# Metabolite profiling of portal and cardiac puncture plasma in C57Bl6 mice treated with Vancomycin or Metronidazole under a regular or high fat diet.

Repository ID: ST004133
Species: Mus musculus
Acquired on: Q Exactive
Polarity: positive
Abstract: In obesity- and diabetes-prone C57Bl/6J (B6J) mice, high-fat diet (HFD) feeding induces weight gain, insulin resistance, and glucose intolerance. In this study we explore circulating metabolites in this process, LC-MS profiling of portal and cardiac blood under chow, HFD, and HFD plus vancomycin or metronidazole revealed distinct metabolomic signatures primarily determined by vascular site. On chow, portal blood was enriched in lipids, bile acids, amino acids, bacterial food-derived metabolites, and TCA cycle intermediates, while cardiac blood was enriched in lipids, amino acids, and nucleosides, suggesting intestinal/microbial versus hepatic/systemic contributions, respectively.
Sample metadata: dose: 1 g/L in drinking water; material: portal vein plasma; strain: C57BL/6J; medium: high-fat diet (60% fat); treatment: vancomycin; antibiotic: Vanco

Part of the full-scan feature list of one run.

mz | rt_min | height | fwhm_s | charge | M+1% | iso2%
495.060 | 4.22 | 2.1e5 | 41 | - | - | -
369.349 | 4.23 | 3.8e5 | 4 | - | - | -
95.012 | 4.23 | 1.8e5 | 7 | - | - | -
196.125 | 4.23 | 6.1e5 | 11 | - | - | -
497.057 | 4.23 | 5.3e5 | 40 | - | - | -
310.184 | 4.23 | 3.0e5 | 7 | 1 | 17 | -
395.045 | 4.23 | 2.1e5 | 33 | - | - | -
133.085 | 4.24 | 2.9e5 | 9 | - | - | -
271.091 | 4.24 | 2.0e5 | 10 | - | - | -
216.085 | 4.25 | 8.1e5 | 20 | 1 | 11 | -
180.101 | 4.25 | 3.7e5 | 8 | 1 | 14 | -
142.021 | 4.25 | 2.5e5 | 9 | - | - | -
198.075 | 4.25 | 1.8e5 | 11 | - | - | -
217.103 | 4.26 | 7.2e5 | 10 | - | - | -
202.070 | 4.26 | 5.8e5 | 13 | 1 | 8 | -
164.037 | 4.26 | 4.4e5 | 9 | - | - | -
216.122 | 4.26 | 1.9e5 | 9 | - | - | -
499.054 | 4.27 | 7.1e5 | 43 | - | - | -
287.042 | 4.27 | 3.6e5 | 47 | - | - | -
248.093 | 4.27 | 5.8e5 | 9 | 1 | 12 | -
264.088 | 4.27 | 4.4e5 | 10 | 1 | 11 | -
179.044 | 4.27 | 4.0e5 | 9 | - | - | -
711.064 | 4.28 | 1.6e6 | 47 | - | - | -
209.055 | 4.28 | 1.4e6 | 10 | 1 | 12 | -
340.045 | 4.28 | 1.3e6 | 34 | - | - | -
336.051 | 4.28 | 8.8e5 | 32 | - | - | -
717.055 | 4.28 | 8.5e5 | 47 | - | - | -
155.044 | 4.28 | 6.1e5 | 8 | - | - | -
179.040 | 4.28 | 5.3e5 | 31 | - | - | -
393.048 | 4.28 | 4.2e5 | 32 | - | - | -
719.052 | 4.28 | 3.5e5 | 44 | - | - | -
713.061 | 4.28 | 1.9e6 | 47 | - | - | -
448.048 | 4.28 | 6.8e5 | 47 | - | - | -
154.060 | 4.28 | 4.0e5 | 11 | - | - | -
166.049 | 4.28 | 2.9e5 | 9 | - | - | -
503.048 | 4.28 | 2.5e5 | 33 | - | - | -
707.070 | 4.28 | 1.9e5 | 31 | - | - | -
184.060 | 4.29 | 3.9e5 | 13 | - | - | -
283.048 | 4.29 | 3.7e5 | 32 | - | - | -
450.045 | 4.29 | 2.9e5 | 32 | - | - | -
286.101 | 4.29 | 2.6e5 | 10 | - | - | -
444.054 | 4.31 | 9.7e5 | 47 | - | - | -
138.054 | 4.31 | 6.9e5 | 9 | 1 | 9 | -
186.075 | 4.31 | 5.3e5 | 10 | - | - | -
391.051 | 4.31 | 4.1e5 | 46 | - | - | -
168.065 | 4.31 | 2.1e5 | 10 | - | - | -
501.051 | 4.31 | 5.8e5 | 43 | - | - | -
442.057 | 4.31 | 3.6e5 | 47 | - | - | -
342.042 | 4.32 | 5.6e5 | 32 | - | - | -
286.074 | 4.33 | 9.2e5 | 8 | 1 | 4 | 4
715.058 | 4.34 | 1.5e6 | 47 | 1 | 11 | -
285.045 | 4.35 | 5.6e5 | 32 | - | - | -
166.085 | 4.35 | 2.8e5 | 7 | - | - | -
338.048 | 4.36 | 1.8e6 | 33 | - | - | -
130.158 | 4.36 | 1.2e6 | 19 | - | - | -
446.051 | 4.36 | 1.0e6 | 48 | - | - | -
709.067 | 4.36 | 8.1e5 | 47 | - | - | -
177.043 | 4.36 | 5.8e5 | 30 | - | - | -
118.086 | 4.36 | 3.5e5 | 5 | - | - | -
152.070 | 4.36 | 2.4e5 | 7 | - | - | -
552.057 | 4.36 | 2.2e5 | 24 | - | - | -
389.054 | 4.36 | 1.9e5 | 31 | - | - | -
173.066 | 4.37 | 9.5e5 | 2 | - | - | -
712.062 | 4.37 | 2.0e5 | 24 | - | - | -
492.361 | 4.37 | 5.2e5 | 10 | 1 | 21 | -
434.319 | 4.37 | 3.9e5 | 10 | - | - | -
463.340 | 4.37 | 5.0e5 | 10 | 1 | 18 | -
550.403 | 4.37 | 1.9e5 | 9 | 2 | 66 | -
173.066 | 4.38 | 1.1e6 | 1 | - | - | -
222.148 | 4.38 | 3.6e5 | 6 | - | - | -
521.382 | 4.38 | 3.3e5 | 10 | 2 | 57 | -
492.863 | 4.38 | 2.5e5 | 10 | - | - | -
554.053 | 4.38 | 1.9e5 | 22 | - | - | -
153.040 | 4.39 | 4.7e5 | 9 | 1 | 6 | -
463.842 | 4.39 | 2.5e5 | 10 | - | - | -
130.060 | 4.40 | 5.8e5 | 8 | - | - | -
150.091 | 4.40 | 3.5e5 | 5 | - | - | -
285.080 | 4.40 | 2.9e5 | 11 | - | - | -
714.059 | 4.40 | 2.1e5 | 29 | - | - | -
275.145 | 4.40 | 1.8e5 | 7 | - | - | -
173.066 | 4.41 | 1.4e6 | 5 | 1 | 6 | -
253.163 | 4.41 | 8.9e5 | 7 | - | - | -
270.189 | 4.41 | 3.6e5 | 7 | 1 | 16 | -
553.056 | 4.41 | 2.1e5 | 17 | - | - | -
263.101 | 4.41 | 2.0e5 | 13 | - | - | -
434.821 | 4.41 | 1.8e5 | 10 | - | - | -
302.069 | 4.41 | 4.0e5 | 11 | - | - | -
102.066 | 4.42 | 7.0e5 | 1 | - | - | -
74.096 | 4.42 | 2.2e6 | 14 | - | - | -
130.158 | 4.42 | 1.4e6 | 5 | - | - | -
311.204 | 4.44 | 2.5e5 | 8 | 1 | 16 | -
328.231 | 4.44 | 5.0e5 | 8 | 1 | 19 | -
86.096 | 4.45 | 2.4e5 | 1 | - | - | -
274.120 | 4.46 | 3.7e5 | 7 | - | - | -
102.066 | 4.47 | 1.7e6 | 6 | 1 | 4 | -
444.314 | 4.47 | 2.3e5 | 10 | - | - | -
474.203 | 4.47 | 8.1e5 | 4 | 1 | 27 | 4
121.071 | 4.48 | 1.9e6 | 5 | 1 | 3 | -
214.154 | 4.49 | 2.2e5 | 4 | 1 | 13 | -
74.096 | 4.50 | 2.4e6 | 3 | - | - | -
543.395 | 4.51 | 3.2e5 | 8 | 1 | 23 | -
386.272 | 4.52 | 3.6e5 | 10 | - | - | -
572.415 | 4.52 | 2.0e5 | 9 | - | - | -
130.158 | 4.52 | 1.9e6 | 4 | - | - | -
239.116 | 4.52 | 2.4e5 | 3 | 1 | 20 | -
143.154 | 4.52 | 2.1e5 | 19 | - | - | -
130.049 | 4.53 | 1.0e6 | 4 | - | - | -
302.069 | 4.53 | 5.7e5 | 10 | 1 | 7 | -
550.626 | 4.53 | 2.2e5 | 3 | 1 | 48 | -
139.049 | 4.54 | 2.8e6 | 6 | 1 | 7 | 1
543.897 | 4.54 | 2.1e5 | 7 | - | - | -
383.262 | 4.54 | 2.1e5 | 6 | 1 | 21 | -
485.353 | 4.55 | 4.6e5 | 9 | - | - | -
514.374 | 4.55 | 4.3e5 | 8 | 2 | 62 | -
144.981 | 4.56 | 4.3e5 | 25 | 1 | 5 | 56
456.332 | 4.57 | 3.4e5 | 9 | 2 | 48 | -
427.311 | 4.57 | 1.9e5 | 8 | 1 | 16 | -
130.158 | 4.57 | 2.1e6 | 3 | - | - | -
130.049 | 4.57 | 1.4e6 | 2 | - | - | -
485.855 | 4.58 | 2.3e5 | 9 | 2 | 41 | -
176.054 | 4.59 | 9.3e5 | 6 | - | - | -
220.018 | 4.59 | 4.1e5 | 8 | - | - | -
158.044 | 4.59 | 4.0e5 | 6 | - | - | -
130.049 | 4.60 | 1.4e6 | 1 | - | - | -
172.060 | 4.60 | 4.1e5 | 9 | - | - | -
74.096 | 4.60 | 2.7e6 | 1 | - | - | -
190.070 | 4.61 | 1.5e6 | 9 | 1 | 8 | -
134.044 | 4.61 | 4.7e5 | 6 | - | - | -
83.060 | 4.62 | 7.5e5 | 13 | - | - | -
122.096 | 4.62 | 2.3e5 | 10 | - | - | -
148.060 | 4.62 | 1.9e5 | 8 | - | - | -
141.000 | 4.63 | 3.7e5 | 29 | - | - | -
210.096 | 4.63 | 2.8e5 | 7 | 1 | 7 | -
214.084 | 4.63 | 2.2e5 | 5 | - | - | -
130.049 | 4.63 | 1.5e6 | 1 | - | - | -
140.106 | 4.63 | 5.4e5 | 11 | - | - | -
127.038 | 4.63 | 3.9e5 | 11 | - | - | -
228.107 | 4.63 | 2.0e5 | 8 | - | - | -
332.329 | 4.64 | 1.0e6 | 7 | 1 | 24 | -
706.146 | 4.64 | 2.0e5 | 5 | - | - | -
594.428 | 4.64 | 1.9e5 | 5 | - | - | -
565.407 | 4.65 | 2.7e5 | 5 | 2 | 59 | -
130.158 | 4.65 | 2.7e6 | 5 | - | - | -
304.298 | 4.65 | 1.6e6 | 8 | 1 | 23 | 3
130.049 | 4.65 | 1.5e6 | 1 | 1 | 6 | -
102.127 | 4.65 | 8.4e5 | 12 | 1 | 7 | -
180.086 | 4.65 | 6.9e5 | 9 | 1 | 7 | -
248.093 | 4.65 | 2.7e5 | 2 | 1 | 12 | -
536.387 | 4.65 | 2.6e5 | 4 | 2 | 59 | -
137.045 | 4.65 | 2.2e5 | 5 | - | - | -
275.068 | 4.65 | 1.8e5 | 6 | - | - | -
85.028 | 4.65 | 4.8e5 | 11 | - | - | -
145.049 | 4.65 | 4.7e5 | 11 | 1 | 10 | -
285.088 | 4.65 | 4.3e5 | 9 | - | - | -
276.073 | 4.65 | 2.7e5 | 6 | - | - | -
163.059 | 4.65 | 2.7e5 | 11 | - | - | -
261.089 | 4.66 | 3.3e5 | 27 | - | - | -
162.075 | 4.66 | 2.7e5 | 11 | - | - | -
262.073 | 4.66 | 2.6e5 | 20 | - | - | -
171.185 | 4.66 | 2.6e5 | 19 | - | - | -
228.267 | 4.66 | 2.3e5 | 7 | 1 | 18 | -
507.366 | 4.66 | 2.2e5 | 3 | 2 | 51 | -
97.028 | 4.66 | 2.1e5 | 10 | - | - | -
81.017 | 4.66 | 1.7e6 | 1 | - | - | -
198.096 | 4.66 | 1.3e6 | 8 | - | - | -
186.221 | 4.66 | 3.7e5 | 7 | 1 | 16 | -
139.122 | 4.66 | 2.3e5 | 15 | - | - | -
531.307 | 4.67 | 1.5e6 | 5 | 1 | 29 | -
80.020 | 4.67 | 4.1e5 | 1 | - | - | -
130.158 | 4.67 | 2.7e6 | 3 | 1 | 10 | -
496.270 | 4.67 | 1.2e6 | 4 | - | - | -
262.178 | 4.67 | 4.9e5 | 12 | - | - | -
168.065 | 4.67 | 3.0e5 | 5 | - | - | -
261.129 | 4.67 | 2.9e5 | 5 | 1 | 12 | -
538.277 | 4.69 | 1.1e6 | 2 | 1 | 21 | -
466.274 | 4.69 | 2.9e5 | 2 | - | - | -
522.282 | 4.69 | 2.0e5 | 1 | - | - | -
500.302 | 4.70 | 2.4e6 | 3 | 1 | 41 | -
126.021 | 4.70 | 1.4e6 | 2 | - | - | -
514.280 | 4.70 | 1.1e6 | 2 | 1 | 33 | -
478.259 | 4.70 | 4.0e5 | 3 | - | - | -
450.264 | 4.70 | 3.2e5 | 2 | - | - | -
121.050 | 4.70 | 1.8e5 | 1 | - | - | -
482.290 | 4.70 | 2.1e6 | 2 | 1 | 34 | -
337.271 | 4.70 | 7.5e5 | 2 | - | - | -
515.312 | 4.70 | 7.2e5 | 2 | - | - | -
339.287 | 4.70 | 5.6e5 | 1 | - | - | -
497.301 | 4.70 | 5.3e5 | 2 | - | - | -
559.290 | 4.70 | 3.7e5 | 1 | - | - | -
168.031 | 4.71 | 8.1e5 | 1 | - | - | -
576.298 | 4.71 | 5.7e5 | 1 | - | - | -
361.271 | 4.71 | 2.3e5 | 2 | - | - | -
282.277 | 4.71 | 1.1e6 | 2 | - | - | -
558.288 | 4.72 | 1.2e6 | 2 | - | - | -
344.225 | 4.72 | 3.0e5 | 2 | - | - | -
139.053 | 4.73 | 6.8e5 | 10 | - | - | -
159.038 | 4.74 | 1.3e6 | 2 | - | - | -
561.353 | 4.74 | 2.1e6 | 4 | - | - | -
83.016 | 4.75 | 9.6e5 | 2 | - | - | -
408.172 | 4.75 | 3.9e5 | 4 | - | - | -
195.122 | 4.76 | 2.2e6 | 11 | - | - | -
259.073 | 4.76 | 1.0e6 | 1 | - | - | -
159.913 | 4.78 | 1.1e6 | 3 | - | - | -
168.065 | 4.78 | 9.1e5 | 5 | - | - | -
240.179 | 4.78 | 5.7e5 | 3 | - | - | -
218.047 | 4.78 | 5.7e5 | 5 | - | - | -
372.256 | 4.79 | 3.7e5 | 2 | - | - | -
239.147 | 4.80 | 2.6e6 | 7 | - | - | -
157.041 | 4.80 | 1.9e6 | 3 | - | - | -
160.033 | 4.80 | 1.2e6 | 7 | - | - | -
639.662 | 4.80 | 9.5e5 | 3 | - | - | -
284.205 | 4.80 | 4.5e5 | 2 | - | - | -
256.174 | 4.81 | 1.3e6 | 4 | - | - | -
161.026 | 4.81 | 4.9e5 | 10 | - | - | -
157.029 | 4.81 | 1.9e6 | 4 | - | - | -
157.027 | 4.81 | 1.6e6 | 4 | - | - | -
159.913 | 4.81 | 1.0e6 | 2 | - | - | -
151.061 | 4.81 | 8.9e5 | 2 | - | - | -
101.003 | 4.82 | 1.9e6 | 3 | - | - | -
391.099 | 4.83 | 1.2e6 | 3 | - | - | -
79.038 | 4.83 | 9.8e5 | 2 | - | - | -
159.914 | 4.83 | 8.2e5 | 3 | - | - | -
83.016 | 4.83 | 7.9e5 | 3 | - | - | -
533.153 | 4.83 | 3.8e5 | 3 | - | - | -
159.972 | 4.84 | 2.6e5 | 4 | - | - | -
372.256 | 4.84 | 7.7e5 | 2 | - | - | -
408.192 | 4.84 | 3.8e5 | 3 | - | - | -
383.113 | 4.84 | 3.2e5 | 4 | - | - | -
151.096 | 4.86 | 6.1e5 | 6 | - | - | -
159.027 | 4.87 | 5.4e5 | 3 | - | - | -
386.144 | 4.88 | 3.1e5 | 3 | - | - | -
639.658 | 4.89 | 5.0e5 | 3 | - | - | -
85.028 | 4.90 | 2.6e6 | 5 | - | - | -
163.059 | 4.90 | 1.6e6 | 7 | - | - | -
366.099 | 4.90 | 4.9e5 | 6 | - | - | -
159.855 | 4.90 | 1.8e5 | 3 | - | - | -
127.038 | 4.91 | 1.2e6 | 9 | - | - | -
97.028 | 4.91 | 9.3e5 | 7 | - | - | -
538.278 | 4.93 | 2.3e6 | 6 | - | - | -
199.099 | 4.93 | 1.5e6 | 7 | - | - | -
162.075 | 4.94 | 6.2e5 | 6 | - | - | -
144.065 | 4.94 | 3.4e5 | 4 | - | - | -
159.916 | 4.94 | 3.2e5 | 5 | - | - | -
464.272 | 4.94 | 7.0e5 | 3 | - | - | -
609.431 | 4.94 | 3.5e5 | 1 | - | - | -
83.016 | 4.94 | 1.8e5 | 2 | - | - | -
483.273 | 4.94 | 5.0e5 | 1 | - | - | -
561.353 | 4.95 | 5.0e5 | 3 | - | - | -
465.263 | 4.96 | 3.1e5 | 3 | - | - | -
501.285 | 4.97 | 3.5e5 | 2 | - | - | -
271.090 | 4.97 | 7.0e5 | 4 | - | - | -
200.100 | 4.98 | 2.7e5 | 2 | - | - | -
300.199 | 4.98 | 3.0e5 | 6 | - | - | -
109.028 | 4.98 | 2.7e5 | 6 | - | - | -
539.281 | 4.98 | 7.2e5 | 5 | - | - | -
492.213 | 4.99 | 2.7e5 | 2 | - | - | -
130.049 | 4.99 | 2.2e5 | 3 | - | - | -
269.086 | 4.99 | 2.2e5 | 3 | - | - | -
154.049 | 5.00 | 2.9e6 | 4 | 1 | 9 | -
136.039 | 5.00 | 1.7e6 | 2 | - | - | -
177.065 | 5.00 | 3.1e5 | 2 | - | - | -
383.113 | 5.00 | 1.9e5 | 3 | - | - | -
625.514 | 5.00 | 9.8e5 | 4 | - | - | -
651.530 | 5.00 | 5.0e5 | 2 | 1 | 50 | 18
244.078 | 5.00 | 4.5e5 | 2 | - | - | -
616.172 | 5.00 | 2.4e5 | 2 | - | - | -
344.080 | 5.00 | 2.0e5 | 4 | - | - | -
204.085 | 5.01 | 2.7e5 | 5 | - | - | -
590.407 | 5.01 | 1.9e5 | 2 | - | - | -
580.914 | 5.01 | 3.0e5 | 7 | - | - | -
626.517 | 5.02 | 4.5e5 | 5 | - | - | -
227.149 | 5.03 | 5.1e5 | 4 | - | - | -
532.367 | 5.03 | 2.4e5 | 6 | - | - | -
623.498 | 5.03 | 2.6e5 | 3 | 1 | 65 | -
609.933 | 5.04 | 2.2e5 | 3 | - | - | -
580.412 | 5.04 | 4.3e5 | 6 | - | - | -
613.514 | 5.04 | 2.4e5 | 3 | - | - | -
137.045 | 5.05 | 3.8e5 | 1 | - | - | -
630.549 | 5.06 | 4.0e5 | 2 | - | - | -
660.466 | 5.06 | 5.0e5 | 6 | 2 | 61 | -
689.485 | 5.07 | 1.9e5 | 2 | 2 | 84 | -
601.515 | 5.07 | 9.8e5 | 3 | 1 | 41 | -
551.392 | 5.07 | 5.1e5 | 6 | 2 | 69 | -
130.049 | 5.07 | 1.8e5 | 15 | - | - | -
474.325 | 5.08 | 4.4e5 | 6 | - | - | -
143.153 | 5.08 | 1.9e5 | 2 | - | - | -
268.102 | 5.09 | 5.0e5 | 6 | - | - | -
522.873 | 5.09 | 2.9e5 | 4 | 2 | 43 | -
151.096 | 5.09 | 7.5e5 | 70 | - | - | -
141.000 | 5.09 | 3.9e5 | 11 | - | - | -
466.173 | 5.09 | 2.1e5 | 3 | - | - | -
631.445 | 5.10 | 6.3e5 | 7 | 1 | 34 | -
168.122 | 5.10 | 1.9e5 | 48 | - | - | -
577.516 | 5.10 | 3.8e5 | 3 | 1 | 51 | -
493.852 | 5.10 | 2.1e5 | 7 | 2 | 41 | -
575.500 | 5.11 | 1.7e6 | 3 | 1 | 43 | -
152.056 | 5.11 | 3.1e5 | 5 | - | - | -
522.371 | 5.11 | 5.1e5 | 7 | - | - | -
196.125 | 5.11 | 1.8e5 | 33 | - | - | -
74.096 | 5.12 | 1.9e6 | 6 | - | - | -
226.127 | 5.12 | 2.9e5 | 4 | - | - | -
602.425 | 5.12 | 7.4e5 | 7 | 2 | 73 | -
631.947 | 5.12 | 3.8e5 | 9 | 1 | 9 | -
114.091 | 5.12 | 2.4e5 | 67 | - | - | -
202.052 | 5.13 | 2.2e5 | 5 | - | - | -
80.020 | 5.13 | 2.0e6 | 1 | - | - | -
83.060 | 5.14 | 1.0e6 | 21 | - | - | -
85.039 | 5.14 | 2.4e5 | 25 | - | - | -
478.259 | 5.14 | 2.0e5 | 3 | 1 | 18 | -
416.283 | 5.15 | 5.8e5 | 6 | 1 | 24 | -
493.350 | 5.15 | 3.6e5 | 6 | - | - | -
307.024 | 5.15 | 2.6e5 | 7 | - | - | -
391.099 | 5.15 | 5.2e5 | 5 | 1 | 18 | -
256.174 | 5.16 | 5.9e5 | 22 | 1 | 11 | -
573.404 | 5.16 | 7.4e5 | 8 | - | - | -
301.203 | 5.16 | 3.2e5 | 7 | 1 | 12 | -
711.499 | 5.16 | 3.0e5 | 7 | 2 | 90 | -
159.030 | 5.17 | 2.4e5 | 2 | - | - | -
219.025 | 5.17 | 2.2e5 | 6 | - | - | -
328.231 | 5.18 | 4.2e5 | 7 | - | - | -
464.330 | 5.18 | 3.0e5 | 8 | - | - | -
300.199 | 5.19 | 2.3e6 | 8 | - | - | -
283.173 | 5.19 | 1.2e6 | 8 | - | - | -
573.906 | 5.19 | 4.8e5 | 9 | 1 | 17 | -
358.241 | 5.19 | 4.6e5 | 6 | 1 | 16 | -
240.179 | 5.19 | 4.1e5 | 66 | - | - | -
305.155 | 5.19 | 1.8e5 | 5 | - | - | -
74.096 | 5.19 | 2.3e6 | 4 | - | - | -
682.478 | 5.19 | 4.5e5 | 7 | 2 | 67 | -
284.205 | 5.19 | 4.1e5 | 24 | - | - | -
320.094 | 5.19 | 3.8e5 | 6 | - | - | -
654.461 | 5.19 | 2.2e5 | 8 | - | - | -
298.112 | 5.20 | 1.5e6 | 5 | 1 | 13 | -
263.072 | 5.20 | 7.0e5 | 12 | - | - | -
166.071 | 5.20 | 5.6e5 | 5 | - | - | -
342.137 | 5.20 | 4.3e5 | 1 | - | - | -
162.075 | 5.20 | 3.6e5 | 5 | - | - | -
159.030 | 5.20 | 2.0e5 | 11 | - | - | -
74.096 | 5.21 | 2.4e6 | 1 | - | - | -
103.050 | 5.22 | 1.9e5 | 9 | - | - | -
280.148 | 5.23 | 4.6e5 | 7 | - | - | -
81.025 | 5.23 | 3.6e5 | 1 | - | - | -
653.458 | 5.23 | 6.3e5 | 8 | 2 | 77 | -
733.512 | 5.23 | 2.5e5 | 8 | 1 | 47 | -
239.147 | 5.24 | 1.3e6 | 27 | - | - | -
74.096 | 5.24 | 2.5e6 | 1 | - | - | -
80.020 | 5.24 | 1.3e6 | 5 | - | - | -
544.384 | 5.24 | 5.6e5 | 9 | 2 | 57 | -
364.119 | 5.24 | 2.4e5 | 2 | - | - | -
624.939 | 5.25 | 5.0e5 | 8 | 2 | 46 | -
435.308 | 5.25 | 2.0e5 | 6 | 2 | 70 | -
273.046 | 5.25 | 3.3e5 | 7 | - | - | -
514.369 | 5.25 | 2.6e5 | 5 | - | - | -
143.154 | 5.25 | 2.4e5 | 25 | - | - | -
260.073 | 5.25 | 7.3e5 | 11 | - | - | -
734.013 | 5.26 | 2.2e5 | 7 | 1 | 26 | -
74.096 | 5.27 | 2.6e6 | 4 | - | - | -
624.437 | 5.27 | 6.9e5 | 8 | - | - | -
238.092 | 5.27 | 2.5e5 | 6 | - | - | -
495.020 | 5.27 | 2.0e5 | 4 | - | - | -
158.026 | 5.27 | 1.1e6 | 75 | - | - | -
81.025 | 5.27 | 2.5e5 | 1 | - | - | -
515.363 | 5.28 | 3.9e5 | 8 | 2 | 48 | -
223.987 | 5.28 | 2.5e5 | 30 | - | - | -
576.391 | 5.28 | 2.2e5 | 6 | 1 | 34 | -
83.060 | 5.28 | 8.5e5 | 5 | 1 | 5 | -
100.075 | 5.29 | 2.1e5 | 29 | - | - | -
215.092 | 5.29 | 1.7e6 | 77 | 1 | 4 | -
81.025 | 5.29 | 2.7e5 | 2 | - | - | -
705.494 | 5.29 | 1.8e5 | 7 | - | - | -
595.417 | 5.30 | 5.8e5 | 8 | - | - | -
196.153 | 5.30 | 3.1e5 | 23 | - | - | -
704.491 | 5.30 | 3.8e5 | 8 | - | - | -
342.137 | 5.31 | 6.1e5 | 1 | - | - | -
595.919 | 5.31 | 3.8e5 | 9 | 2 | 57 | -
257.111 | 5.31 | 3.5e5 | 5 | - | - | -
132.076 | 5.31 | 2.8e5 | 1 | - | - | -
162.075 | 5.31 | 4.5e5 | 2 | - | - | -
364.119 | 5.31 | 3.2e5 | 1 | - | - | -
704.993 | 5.32 | 3.5e5 | 8 | - | - | -
80.020 | 5.33 | 9.2e5 | 11 | - | - | -
550.626 | 5.33 | 6.6e5 | 5 | 1 | 49 | 10
296.043 | 5.33 | 2.7e5 | 19 | - | - | -
81.025 | 5.33 | 2.6e5 | 3 | - | - | -
74.096 | 5.34 | 2.6e6 | 4 | - | - | -
675.972 | 5.34 | 3.8e5 | 9 | 1 | 18 | -
518.351 | 5.34 | 3.4e5 | 6 | 1 | 26 | 6
529.043 | 5.34 | 2.2e5 | 6 | - | - | -
233.062 | 5.35 | 7.9e5 | 7 | - | - | -
566.898 | 5.35 | 2.8e5 | 8 | 1 | 14 | -
675.470 | 5.36 | 5.5e5 | 7 | - | - | -
529.378 | 5.36 | 1.9e5 | 7 | - | - | -
130.158 | 5.36 | 9.7e5 | 26 | - | - | -
173.078 | 5.36 | 2.1e5 | 20 | - | - | -
486.342 | 5.37 | 2.6e5 | 8 | 2 | 52 | -
214.084 | 5.37 | 2.0e5 | 3 | - | - | -
83.060 | 5.37 | 7.9e5 | 2 | - | - | -
566.397 | 5.37 | 4.4e5 | 9 | 1 | 29 | -
509.696 | 5.38 | 3.0e5 | 7 | 3 | 73 | -
135.101 | 5.38 | 2.8e5 | 68 | - | - | -
